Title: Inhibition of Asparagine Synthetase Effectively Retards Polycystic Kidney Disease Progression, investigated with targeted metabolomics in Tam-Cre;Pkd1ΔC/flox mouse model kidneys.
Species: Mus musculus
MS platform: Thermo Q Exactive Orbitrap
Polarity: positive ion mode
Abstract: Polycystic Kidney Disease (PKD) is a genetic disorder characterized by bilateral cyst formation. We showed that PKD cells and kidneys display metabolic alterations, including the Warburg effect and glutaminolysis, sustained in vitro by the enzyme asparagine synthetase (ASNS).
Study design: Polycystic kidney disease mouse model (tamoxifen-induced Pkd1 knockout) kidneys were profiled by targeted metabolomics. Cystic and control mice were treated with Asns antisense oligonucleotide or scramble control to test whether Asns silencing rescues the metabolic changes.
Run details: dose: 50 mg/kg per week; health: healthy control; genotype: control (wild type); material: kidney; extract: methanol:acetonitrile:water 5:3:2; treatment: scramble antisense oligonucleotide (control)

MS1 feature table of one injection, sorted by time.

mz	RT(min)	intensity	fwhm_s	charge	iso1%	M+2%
757.622	2.07	1.2e5	6	-	-	-
539.315	2.07	1.2e5	1	-	-	-
289.648	2.07	1.1e5	2	-	-	-
97.076	2.07	1.1e5	3	-	-	-
397.324	2.07	1.1e5	12	-	-	-
124.337	2.07	1.0e5	1	-	-	-
313.321	2.07	1.0e5	2	-	-	-
674.439	2.07	8.6e4	3	-	-	-
596.265	2.07	7.7e4	2	-	-	-
422.326	2.08	1.9e6	2	1	23	-
546.353	2.08	1.5e6	3	1	30	-
69.070	2.08	1.3e6	1	-	-	-
310.162	2.08	1.2e6	2	2	25	-
769.558	2.08	1.1e6	18	1	29	-
112.018	2.08	1.1e6	1	-	-	-
270.316	2.08	4.5e5	1	-	-	-
143.143	2.08	3.3e5	1	-	-	-
330.675	2.08	2.9e5	3	2	35	-
478.329	2.08	2.9e5	1	1	50	-
793.558	2.08	2.8e5	11	-	-	-
676.419	2.08	2.7e5	2	-	-	-
348.326	2.08	2.4e5	3	1	24	-
338.261	2.08	2.0e5	4	-	-	-
813.685	2.08	1.9e5	11	-	-	-
675.544	2.08	1.4e5	8	-	-	-
87.081	2.08	1.4e5	1	-	-	-
809.654	2.08	1.4e5	11	-	-	-
737.579	2.08	1.3e5	12	-	-	-
272.222	2.08	1.2e5	1	-	-	-
551.331	2.08	1.2e5	3	2	68	-
105.091	2.08	1.2e5	1	-	-	-
318.279	2.08	7.7e4	2	-	-	-
789.621	2.08	3.2e5	12	1	27	-
180.138	2.08	2.7e5	4	-	-	-
500.379	2.08	1.5e5	1	-	-	-
838.631	2.08	1.2e5	12	-	-	-
128.107	2.08	9.6e4	1	-	-	-
774.601	2.08	8.1e4	5	-	-	-
250.178	2.09	3.4e5	2	-	-	-
540.366	2.09	2.1e5	3	-	-	-
193.159	2.09	1.4e5	2	-	-	-
213.146	2.09	1.3e6	2	1	12	-
191.164	2.09	4.8e5	2	-	-	-
351.283	2.09	4.2e5	10	-	-	-
284.295	2.09	1.4e5	2	-	-	-
374.326	2.09	1.3e5	1	-	-	-
175.148	2.09	1.1e5	2	-	-	-
574.277	2.09	1.0e5	4	-	-	-
572.371	2.09	8.6e4	1	-	-	-
89.507	2.10	1.6e6	2	-	-	-
255.159	2.10	3.4e5	1	-	-	-
815.701	2.10	1.6e5	9	-	-	-
732.610	2.10	1.3e5	13	-	-	-
90.179	2.10	8.4e4	15	-	-	-
404.207	2.10	1.1e6	1	1	22	-
272.258	2.10	8.7e5	1	-	-	-
223.064	2.10	7.3e5	1	-	-	-
164.115	2.10	4.7e5	1	-	-	-
409.162	2.10	3.7e5	1	-	-	-
302.284	2.10	3.6e5	2	-	-	-
240.269	2.10	3.5e5	1	-	-	-
90.507	2.10	1.9e5	2	-	-	-
432.238	2.10	1.6e5	1	-	-	-
430.222	2.10	1.6e5	1	-	-	-
718.575	2.10	1.5e5	12	-	-	-
623.388	2.10	1.2e5	1	-	-	-
224.063	2.10	1.1e5	1	-	-	-
723.542	2.10	1.1e5	9	-	-	-
785.653	2.10	1.1e5	10	-	-	-
303.174	2.10	1.0e5	2	-	-	-
733.558	2.10	9.8e4	13	-	-	-
135.080	2.10	8.5e4	2	-	-	-
328.137	2.11	1.1e6	2	1	20	-
768.589	2.11	1.0e6	15	1	52	-
736.576	2.11	6.4e5	14	-	-	-
781.557	2.11	6.3e5	13	-	-	-
808.579	2.11	4.7e5	15	-	-	-
272.295	2.11	1.4e5	2	-	-	-
221.074	2.11	1.3e5	1	-	-	-
746.570	2.11	8.3e4	10	-	-	-
771.609	2.11	8.0e4	9	-	-	-
802.537	2.11	7.9e4	3	-	-	-
420.258	2.11	7.9e4	2	-	-	-
91.054	2.11	1.3e6	1	-	-	-
765.526	2.11	1.3e6	11	-	-	-
76.075	2.11	8.3e5	1	-	-	-
302.306	2.11	8.1e5	2	1	16	-
74.096	2.11	7.4e5	6	-	-	-
750.544	2.11	5.0e5	18	1	49	-
91.055	2.11	4.9e5	1	-	-	-
212.237	2.11	3.7e5	1	-	-	-
151.112	2.11	3.1e5	2	-	-	-
582.378	2.11	2.8e5	2	1	34	-
130.522	2.11	2.2e5	2	-	-	-
76.075	2.11	1.8e5	2	-	-	-
407.250	2.11	1.6e5	4	-	-	-
754.538	2.11	1.5e5	11	-	-	-
109.065	2.11	1.4e5	1	-	-	-
506.360	2.11	1.1e5	5	-	-	-
153.127	2.11	9.9e4	3	-	-	-
331.248	2.11	1.9e6	2	1	19	-
353.230	2.11	7.2e5	2	1	16	-
295.227	2.11	5.3e5	2	1	23	-
313.238	2.11	4.5e5	2	-	-	-
279.093	2.11	3.8e5	1	-	-	-
622.408	2.11	3.7e5	4	1	36	-
732.554	2.11	2.1e5	12	-	-	-
151.075	2.11	1.9e5	2	-	-	-
796.621	2.11	1.6e5	2	1	66	-
134.097	2.11	1.3e5	1	-	-	-
193.122	2.11	1.0e5	1	-	-	-
812.672	2.11	1.0e5	12	-	-	-
659.983	2.11	1.0e5	5	-	-	-
514.325	2.11	9.9e4	2	-	-	-
436.766	2.11	8.5e4	4	-	-	-
818.606	2.12	1.6e6	13	1	56	24
780.554	2.12	1.3e6	14	-	-	-
124.087	2.12	1.2e6	2	-	-	-
580.361	2.12	1.2e6	7	1	35	-
834.601	2.12	1.0e6	17	1	50	-
206.067	2.12	6.0e5	1	-	-	-
744.591	2.12	5.4e5	14	1	51	-
836.617	2.12	4.6e5	13	1	58	-
87.092	2.12	4.3e5	2	-	-	-
126.103	2.12	4.0e5	1	-	-	-
111.092	2.12	3.3e5	2	-	-	-
128.118	2.12	3.2e5	1	-	-	-
472.342	2.12	2.7e5	1	-	-	-
155.129	2.12	2.1e5	2	-	-	-
98.071	2.12	2.0e5	1	-	-	-
579.361	2.12	1.9e5	2	-	-	-
345.227	2.12	1.7e5	2	-	-	-
559.826	2.12	1.4e5	2	-	-	-
175.112	2.12	1.3e5	1	-	-	-
90.055	2.12	1.3e5	2	-	-	-
72.081	2.12	1.2e5	2	-	-	-
283.191	2.12	1.2e5	1	-	-	-
601.374	2.12	1.1e5	2	-	-	-
816.581	2.12	1.1e5	9	-	-	-
706.594	2.12	1.0e5	12	-	-	-
742.575	2.12	1.0e5	14	-	-	-
759.637	2.12	1.0e5	12	-	-	-
676.455	2.12	9.6e4	6	-	-	-
595.014	2.12	8.6e4	1	-	-	-
140.082	2.12	1.4e6	2	-	-	-
76.039	2.12	4.8e5	2	-	-	-
88.066	2.12	4.2e5	10	-	-	-
535.335	2.12	3.9e5	2	2	38	-
163.098	2.12	3.5e5	1	-	-	-
122.071	2.12	3.0e5	2	-	-	-
767.578	2.12	2.6e5	12	-	-	-
557.348	2.12	2.1e5	2	2	55	-
185.154	2.12	2.0e5	2	-	-	-
573.032	2.12	1.9e5	1	-	-	-
90.067	2.12	1.9e5	15	-	-	-
571.034	2.12	1.6e5	1	-	-	-
192.138	2.12	1.4e5	2	-	-	-
694.465	2.12	1.2e5	2	-	-	-
89.619	2.12	1.2e5	13	-	-	-
829.556	2.12	7.8e4	7	-	-	-
816.704	2.12	7.6e4	2	-	-	-
242.284	2.13	2.3e5	2	-	-	-
815.635	2.13	8.2e4	4	-	-	-
111.020	2.13	1.9e6	3	-	-	-
513.322	2.13	4.3e5	2	2	56	-
493.786	2.13	2.1e5	2	2	35	-
550.278	2.13	1.9e5	3	-	-	-
515.800	2.13	1.5e5	2	-	-	-
99.014	2.13	1.4e5	1	-	-	-
112.520	2.13	1.1e5	2	-	-	-
330.300	2.13	8.3e4	2	-	-	-
797.589	2.13	8.1e4	2	-	-	-
839.635	2.13	7.7e4	4	-	-	-
491.309	2.14	4.1e5	2	2	51	-
748.528	2.14	3.9e5	13	1	42	-
468.368	2.14	2.8e5	2	1	22	-
88.178	2.14	1.8e5	14	-	-	-
197.154	2.14	1.8e5	1	-	-	-
225.149	2.14	1.1e5	1	-	-	-
698.439	2.14	1.0e5	2	-	-	-
920.558	2.14	1.0e5	2	-	-	-
550.351	2.14	9.8e4	2	-	-	-
260.168	2.14	1.5e6	2	1	14	-
299.183	2.14	6.2e5	1	-	-	-
311.185	2.14	4.5e5	1	-	-	-
178.123	2.14	4.2e5	1	-	-	-
327.008	2.14	4.1e5	1	-	-	-
329.005	2.14	4.1e5	1	-	-	-
469.296	2.14	3.6e5	1	2	51	-
294.227	2.14	3.4e5	1	-	-	-
277.201	2.14	3.3e5	1	-	-	-
471.773	2.14	2.0e5	2	-	-	-
550.387	2.14	1.2e5	4	-	-	-
451.320	2.14	1.2e5	1	-	-	-
558.421	2.14	9.8e4	1	-	-	-
253.180	2.14	7.7e4	2	-	-	-
198.185	2.15	7.4e5	1	-	-	-
194.154	2.15	7.2e5	2	1	12	-
171.138	2.15	3.9e5	2	-	-	-
300.290	2.15	3.0e5	2	1	18	-
